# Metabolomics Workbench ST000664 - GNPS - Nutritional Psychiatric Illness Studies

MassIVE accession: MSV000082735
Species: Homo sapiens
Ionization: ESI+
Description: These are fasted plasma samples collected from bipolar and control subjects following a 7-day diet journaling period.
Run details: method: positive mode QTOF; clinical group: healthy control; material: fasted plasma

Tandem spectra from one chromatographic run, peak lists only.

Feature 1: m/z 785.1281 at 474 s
<peaks>
184.074 364
252.268 30
264.267 440
265.264 27
282.284 21
444.328 32
574.591 21
586.588 107
586.610 24
588.603 66
604.600 468
605.611 208
622.609 66
623.615 26
766.653 999
767.656 357
781.591 29
785.121 18
</peaks>

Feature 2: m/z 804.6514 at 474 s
<peaks>
184.073 429
185.075 31
385.270 261
420.326 129
621.481 83
663.574 27
745.472 45
746.601 999
750.562 39
750.597 39
761.504 33
761.536 46
762.580 62
787.664 161
788.653 27
794.605 27
795.632 47
799.673 77
</peaks>

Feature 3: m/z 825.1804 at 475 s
<peaks>
124.999 25
184.072 999
185.074 86
510.375 30
652.598 162
653.599 112
766.543 30
776.586 231
777.544 33
777.586 187
787.663 28
809.666 26
813.680 957
814.628 29
814.688 867
815.677 41
819.685 63
820.162 77
</peaks>

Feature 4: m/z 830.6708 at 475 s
<peaks>
184.072 130
385.274 20
770.593 12
772.618 999
809.638 10
830.668 287
</peaks>

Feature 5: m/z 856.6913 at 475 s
<peaks>
184.072 104
385.273 25
472.350 16
673.521 13
761.491 11
798.631 999
</peaks>

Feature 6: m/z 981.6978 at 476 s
<peaks>
184.072 135
787.598 33
787.666 999
981.691 243
</peaks>

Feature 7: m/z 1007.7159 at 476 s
<peaks>
184.072 125
813.682 999
1007.712 233
</peaks>

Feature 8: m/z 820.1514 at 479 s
<peaks>
184.072 59
505.344 12
586.588 22
604.597 28
605.630 9
613.604 16
630.614 20
631.624 19
760.604 11
761.582 83
761.626 11
762.595 92
787.688 10
790.105 13
790.616 68
817.488 7
817.571 7
820.150 999
</peaks>

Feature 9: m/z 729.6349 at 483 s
<peaks>
59.063 107
116.107 9
184.070 57
337.275 31
338.277 36
338.294 5
343.184 5
392.302 11
520.404 6
729.624 999
</peaks>

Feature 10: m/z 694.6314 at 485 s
<peaks>
100.112 94
321.210 12
322.223 11
407.255 20
579.530 999
634.483 54
634.516 16
677.505 13
694.629 255
</peaks>

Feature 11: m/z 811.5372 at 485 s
<peaks>
184.073 701
217.018 433
262.250 98
263.260 63
264.267 51
613.616 105
617.509 924
627.588 51
628.596 141
630.612 67
631.616 344
750.577 63
751.574 71
752.589 462
787.665 166
793.674 999
809.644 152
811.532 453
</peaks>

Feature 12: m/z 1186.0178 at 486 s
<peaks>
591.495 390
616.560 12
617.508 999
850.677 13
1186.015 423
</peaks>

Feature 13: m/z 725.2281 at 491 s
<peaks>
59.063 185
195.033 63
427.010 78
448.992 23
530.987 22
542.487 13
594.995 18
603.023 89
603.057 37
621.029 162
621.053 74
637.051 49
643.524 251
665.011 136
665.429 25
665.513 25
666.473 67
725.229 999
</peaks>

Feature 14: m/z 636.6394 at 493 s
<peaks>
59.062 153
264.263 11
312.325 18
339.290 38
554.460 121
576.464 33
601.513 188
601.539 38
618.582 51
618.602 17
618.627 60
619.399 17
636.639 999
</peaks>

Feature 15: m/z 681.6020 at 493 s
<peaks>
59.064 203
60.066 25
264.272 13
439.195 17
440.204 138
495.260 210
496.261 211
551.332 19
552.334 193
584.472 80
603.032 141
608.379 71
608.398 300
621.466 82
664.458 999
664.562 21
</peaks>

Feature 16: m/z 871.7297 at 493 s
<peaks>
184.073 136
795.664 11
811.632 12
812.652 12
813.591 20
813.679 999
813.824 19
871.738 122
</peaks>

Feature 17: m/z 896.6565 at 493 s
<peaks>
184.075 83
478.358 149
713.586 67
771.042 47
777.586 12
811.646 109
813.696 12
824.672 135
836.657 225
836.686 18
837.546 49
837.573 173
837.612 135
838.641 533
838.696 12
872.622 13
896.668 999
</peaks>

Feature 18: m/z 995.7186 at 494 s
<peaks>
184.073 115
801.682 999
823.693 11
978.805 10
995.713 206
</peaks>

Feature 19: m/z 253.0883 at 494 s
<peaks>
59.063 452
88.937 21
114.953 21
116.968 659
134.978 62
152.990 23
195.036 999
253.089 129
</peaks>

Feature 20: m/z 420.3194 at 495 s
<peaks>
107.048 56
108.054 48
149.059 78
150.063 25
162.948 142
180.959 25
222.027 23
250.250 41
264.270 33
264.284 33
288.199 38
297.006 71
313.006 54
325.042 82
385.284 61
403.362 34
411.313 311
420.318 999
</peaks>

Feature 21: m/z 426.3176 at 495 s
<peaks>
118.922 31
136.930 25
162.945 130
222.016 31
222.036 10
262.257 57
264.271 34
264.279 23
336.855 90
354.884 27
409.373 28
417.311 108
417.346 43
426.320 999
</peaks>

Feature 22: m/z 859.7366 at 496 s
<peaks>
184.073 186
385.269 18
474.379 11
475.378 11
718.609 12
801.682 999
859.731 169
</peaks>

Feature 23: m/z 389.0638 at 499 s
<peaks>
116.968 281
134.978 43
152.989 23
195.036 999
329.009 12
371.056 187
389.066 57
</peaks>

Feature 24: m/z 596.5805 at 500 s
<peaks>
59.060 43
67.061 37
256.257 27
256.267 54
266.282 134
274.277 112
284.281 114
284.302 339
302.305 115
302.321 39
312.325 119
340.360 145
402.199 23
402.417 68
560.570 107
561.546 53
578.580 999
</peaks>

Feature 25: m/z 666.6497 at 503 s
<peaks>
59.063 47
262.251 16
282.278 19
300.288 8
311.295 60
318.299 8
337.267 22
367.290 7
369.320 8
369.342 63
590.593 13
618.605 9
630.617 22
631.562 114
648.624 170
649.532 7
649.552 15
666.641 999
</peaks>

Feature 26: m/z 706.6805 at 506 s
<peaks>
59.062 95
165.093 12
184.073 205
185.075 14
512.438 55
512.468 21
591.573 27
591.607 23
621.526 80
621.559 12
647.538 15
647.571 18
648.638 18
688.630 12
689.573 73
704.284 25
704.436 19
706.672 999
</peaks>

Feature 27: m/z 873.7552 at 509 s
<peaks>
184.073 158
814.583 15
815.700 999
873.754 138
</peaks>

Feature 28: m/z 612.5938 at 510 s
<peaks>
123.117 19
264.268 354
313.274 497
339.290 517
341.308 22
345.070 22
355.053 33
577.517 999
579.541 63
594.628 57
595.524 21
</peaks>

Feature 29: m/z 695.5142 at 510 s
<peaks>
254.251 7
295.194 75
313.202 17
323.224 141
341.238 35
341.293 10
351.226 7
369.227 13
379.252 27
397.266 10
575.467 16
579.472 24
579.530 20
579.568 6
580.536 286
635.490 350
653.501 12
695.512 999
</peaks>

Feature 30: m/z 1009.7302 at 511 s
<peaks>
184.073 110
815.695 999
1009.725 223
</peaks>

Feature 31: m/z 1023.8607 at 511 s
<peaks>
184.074 27
401.198 25
427.259 13
427.329 43
619.553 17
696.073 13
725.595 999
726.103 97
828.674 38
829.630 11
829.691 161
829.733 24
1023.864 589
</peaks>

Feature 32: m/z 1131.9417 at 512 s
<peaks>
534.519 208
534.541 211
535.526 314
579.529 113
619.521 93
816.734 60
821.113 80
833.140 121
833.169 128
833.199 44
833.669 999
834.171 203
837.676 54
837.707 135
1071.626 77
1073.840 77
1114.884 94
1131.955 590
</peaks>

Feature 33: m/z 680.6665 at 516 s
<peaks>
59.062 141
264.269 8
381.304 7
383.318 17
407.318 6
409.336 7
439.207 5
495.270 25
551.331 25
575.510 10
604.602 43
607.388 35
620.532 6
621.032 7
662.630 6
663.453 105
678.502 6
680.666 999
</peaks>

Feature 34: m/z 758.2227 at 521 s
<peaks>
147.064 14
184.073 273
207.029 9
221.087 22
281.051 127
295.101 9
299.060 21
326.968 10
341.016 61
355.069 47
415.034 47
429.085 82
503.107 112
758.217 999
</peaks>

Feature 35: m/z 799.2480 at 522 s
<peaks>
59.063 66
184.073 98
217.017 639
337.274 20
393.034 34
411.046 999
587.056 84
605.073 313
758.571 20
760.580 18
781.074 21
781.565 15
782.561 37
799.247 636
</peaks>

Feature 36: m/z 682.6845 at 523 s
<peaks>
58.899 5
59.063 172
60.063 7
264.266 13
265.272 8
553.324 13
604.034 7
619.613 53
619.646 18
624.632 18
636.622 10
637.630 14
637.652 7
647.598 10
665.445 20
665.476 9
682.676 999
</peaks>

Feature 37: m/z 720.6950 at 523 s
<peaks>
59.062 109
184.072 60
264.267 7
404.336 9
579.492 11
579.538 108
579.582 18
635.557 36
644.629 6
644.661 11
662.668 15
703.495 12
703.568 8
718.369 8
718.416 12
720.694 999
</peaks>

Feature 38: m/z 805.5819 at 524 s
<peaks>
100.113 15
116.969 35
184.065 25
184.074 87
185.077 52
195.036 999
341.303 13
342.309 40
359.314 14
430.253 45
622.491 45
633.543 27
743.465 79
745.500 99
746.492 99
747.608 30
</peaks>

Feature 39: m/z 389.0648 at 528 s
<peaks>
116.968 281
134.978 37
152.988 18
195.036 999
329.006 14
371.053 204
389.065 65
</peaks>

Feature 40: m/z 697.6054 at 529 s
<peaks>
59.062 168
109.103 12
147.121 29
148.124 16
165.165 13
259.247 16
293.211 92
294.214 55
296.249 14
311.221 68
312.225 46
341.297 14
369.352 437
370.353 604
582.529 20
582.551 42
680.573 129
697.607 999
</peaks>

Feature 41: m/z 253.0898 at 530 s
<peaks>
59.063 477
88.936 29
114.953 30
116.968 745
134.978 54
152.989 29
195.036 999
253.088 116
</peaks>

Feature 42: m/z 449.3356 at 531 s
<peaks>
59.063 999
116.969 216
195.024 70
195.037 343
196.042 367
197.041 70
253.086 40
254.092 159
254.987 119
369.290 144
391.077 197
419.324 51
428.843 206
449.331 710
</peaks>

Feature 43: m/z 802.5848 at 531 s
<peaks>
178.998 32
184.073 679
185.077 69
267.269 83
285.282 30
341.305 552
359.314 803
427.251 999
483.384 240
491.403 17
493.426 26
599.501 22
642.586 23
742.507 21
767.538 39
785.563 132
800.098 16
</peaks>

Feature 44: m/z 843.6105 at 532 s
<peaks>
59.062 114
184.073 360
195.038 34
217.018 851
218.021 188
219.017 36
647.533 73
647.560 118
648.559 437
649.566 999
663.523 100
723.544 321
724.552 113
783.591 82
785.588 198
785.609 36
825.714 93
840.885 47
</peaks>

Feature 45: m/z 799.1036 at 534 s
<peaks>
184.073 54
217.017 610
393.044 13
411.045 999
587.060 144
605.069 344
738.529 29
739.519 29
781.093 14
799.115 140
</peaks>

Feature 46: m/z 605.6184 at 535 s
<peaks>
217.011 182
217.021 999
218.023 819
411.043 875
411.070 375
</peaks>

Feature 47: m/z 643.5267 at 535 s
<peaks>
95.087 12
267.269 37
268.272 31
285.278 12
341.304 417
342.308 414
606.621 46
607.565 204
608.566 999
609.604 44
609.828 18
609.880 12
609.973 43
610.185 87
610.376 45
610.559 37
610.765 12
626.578 66
</peaks>

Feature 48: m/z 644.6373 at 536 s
<peaks>
268.273 11
341.306 109
342.309 216
343.312 146
607.567 58
608.567 75
609.570 999
627.583 39
</peaks>

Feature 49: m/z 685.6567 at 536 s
<peaks>
59.063 999
60.065 163
267.272 20
341.302 91
342.306 20
370.365 25
384.317 17
388.353 17
607.561 451
608.563 178
608.587 26
625.574 38
650.592 165
</peaks>

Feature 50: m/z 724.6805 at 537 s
<peaks>
55.058 8
83.087 22
100.113 322
323.225 134
324.232 103
341.238 43
342.242 20
369.365 10
379.249 28
380.257 27
397.263 7
604.531 12
663.520 47
664.526 347
682.527 17
707.504 47
707.534 13
724.677 999
</peaks>

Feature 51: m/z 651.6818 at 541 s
<peaks>
252.269 27
253.272 17
264.269 281
265.272 213
282.280 41
283.283 34
603.625 29
615.624 125
633.637 999
</peaks>

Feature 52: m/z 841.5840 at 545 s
<peaks>
184.073 41
217.018 519
647.557 999
764.515 12
783.576 47
841.584 938
</peaks>

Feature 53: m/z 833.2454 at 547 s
<peaks>
184.074 34
195.037 83
221.084 25
281.052 51
282.051 31
341.019 20
355.071 159
356.070 108
415.038 23
416.036 18
429.088 18
430.085 20
503.112 34
504.106 32
647.555 21
773.516 20
774.571 18
833.241 999
</peaks>

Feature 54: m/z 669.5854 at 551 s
<peaks>
59.063 167
195.032 15
279.097 49
329.247 127
634.585 222
651.650 56
651.665 19
669.590 999
</peaks>

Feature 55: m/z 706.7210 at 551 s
<peaks>
59.063 122
135.114 42
147.117 51
161.127 68
184.072 102
243.214 37
339.287 44
367.334 34
369.349 814
369.376 46
385.333 35
385.348 55
647.542 80
647.563 85
648.555 75
671.570 263
689.587 63
706.717 999
</peaks>

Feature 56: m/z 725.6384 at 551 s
<peaks>
59.062 144
100.117 28
101.117 10
542.483 34
664.530 6
665.535 6
666.484 53
725.637 999
</peaks>

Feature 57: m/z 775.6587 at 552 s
<peaks>
59.062 705
111.092 339
184.073 600
185.076 149
186.076 60
195.039 61
445.194 278
445.217 225
505.222 198
670.558 114
715.462 999
740.661 120
757.698 181
773.196 183
</peaks>

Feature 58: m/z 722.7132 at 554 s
<peaks>
59.062 103
369.345 14
451.387 11
521.468 14
522.521 34
563.497 26
575.497 21
581.532 12
607.547 23
607.568 46
623.648 28
628.634 22
646.647 64
664.660 29
687.628 10
705.482 15
705.518 15
722.712 999
</peaks>

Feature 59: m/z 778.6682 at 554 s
<peaks>
59.063 36
193.016 18
209.006 12
221.046 93
237.042 45
239.058 25
473.330 136
489.320 23
491.339 67
507.329 15
549.489 23
696.584 16
713.560 15
725.607 47
743.618 554
760.639 20
761.624 125
778.656 999
</peaks>

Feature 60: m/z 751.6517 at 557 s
<peaks>
59.062 137
59.084 8
98.975 16
238.047 33
295.205 37
323.215 203
341.239 70
351.258 296
379.250 16
407.273 11
691.515 64
691.555 600
716.602 14
751.655 999
</peaks>

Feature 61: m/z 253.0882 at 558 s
<peaks>
59.063 452
88.937 19
114.953 24
116.968 696
134.979 57
152.988 26
195.036 999
253.090 113
</peaks>

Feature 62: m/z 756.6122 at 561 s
<peaks>
100.112 5
184.072 24
337.242 171
355.252 42
360.353 14
397.278 8
397.292 9
398.296 8
696.586 255
697.595 15
697.756 9
714.582 21
739.615 7
754.185 9
756.602 999
</peaks>

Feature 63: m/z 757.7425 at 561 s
<peaks>
83.086 16
100.113 262
122.079 11
184.072 66
337.239 108
338.244 92
355.250 20
356.256 17
477.350 13
484.381 13
503.511 13
675.590 780
696.585 36
697.588 343
715.588 16
755.197 17
757.744 999
</peaks>

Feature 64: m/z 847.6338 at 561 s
<peaks>
59.062 50
116.968 47
134.977 15
184.074 77
195.035 999
550.499 13
597.487 14
601.459 18
675.660 15
680.618 162
743.444 20
785.615 42
787.617 21
789.602 75
789.638 26
830.645 22
830.734 22
847.631 432
</peaks>

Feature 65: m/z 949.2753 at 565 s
<peaks>
59.062 62
680.630 42
755.618 23
946.579 20
949.281 999
</peaks>

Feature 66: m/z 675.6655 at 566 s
<peaks>
360.352 165
640.627 999
658.638 21
675.662 75
</peaks>

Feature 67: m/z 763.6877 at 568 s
<peaks>
184.074 192
463.372 212
464.382 257
465.395 251
466.395 301
467.404 107
468.420 206
489.392 185
490.399 351
492.414 171
517.419 141
518.429 127
522.455 121
546.461 131
575.502 311
576.505 999
604.540 386
681.628 134
</peaks>

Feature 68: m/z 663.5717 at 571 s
<peaks>
135.115 20
147.114 18
175.145 16
219.210 15
233.227 26
243.211 24
247.244 20
259.235 26
277.212 111
287.271 26
294.219 20
295.226 257
369.350 750
495.268 68
551.323 19
607.384 83
645.692 15
663.563 999
</peaks>

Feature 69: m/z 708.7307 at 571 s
<peaks>
59.062 138
255.213 29
367.339 93
369.350 275
370.356 26
385.354 27
411.346 18
411.364 37
411.386 25
435.381 19
593.529 22
650.678 85
673.569 16
673.593 161
691.477 40
691.604 108
706.448 36
708.730 999
</peaks>

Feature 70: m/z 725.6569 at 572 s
<peaks>
59.063 135
195.030 10
452.382 12
454.402 9
479.404 9
523.466 6
524.466 26
542.490 33
542.534 20
552.508 15
566.532 10
628.532 17
666.490 67
690.646 7
707.696 7
707.726 7
723.344 8
725.654 999
</peaks>

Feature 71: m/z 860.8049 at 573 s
<peaks>
59.062 35
195.037 25
523.476 16
547.468 48
548.474 98
549.485 105
550.490 67
551.487 43
551.504 23
575.512 22
587.466 21
600.505 16
601.519 68
624.610 42
624.632 129
629.552 17
843.703 118
860.806 999
</peaks>

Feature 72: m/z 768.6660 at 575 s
<peaks>
59.063 200
151.076 325
184.072 617
191.105 364
191.180 145
205.115 151
219.137 243
257.225 141
397.311 227
523.468 261
578.529 169
579.538 422
627.495 132
627.536 803
709.552 233
751.623 999
751.653 931
766.187 291
</peaks>

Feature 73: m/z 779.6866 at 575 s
<peaks>
59.063 132
221.047 20
222.046 9
237.044 6
473.336 13
474.327 19
492.345 11
726.616 12
744.627 136
761.652 12
762.640 23
779.685 999
</peaks>

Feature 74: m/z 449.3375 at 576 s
<peaks>
59.063 827
116.967 35
195.033 354
196.039 138
319.189 29
389.065 97
449.340 999
</peaks>
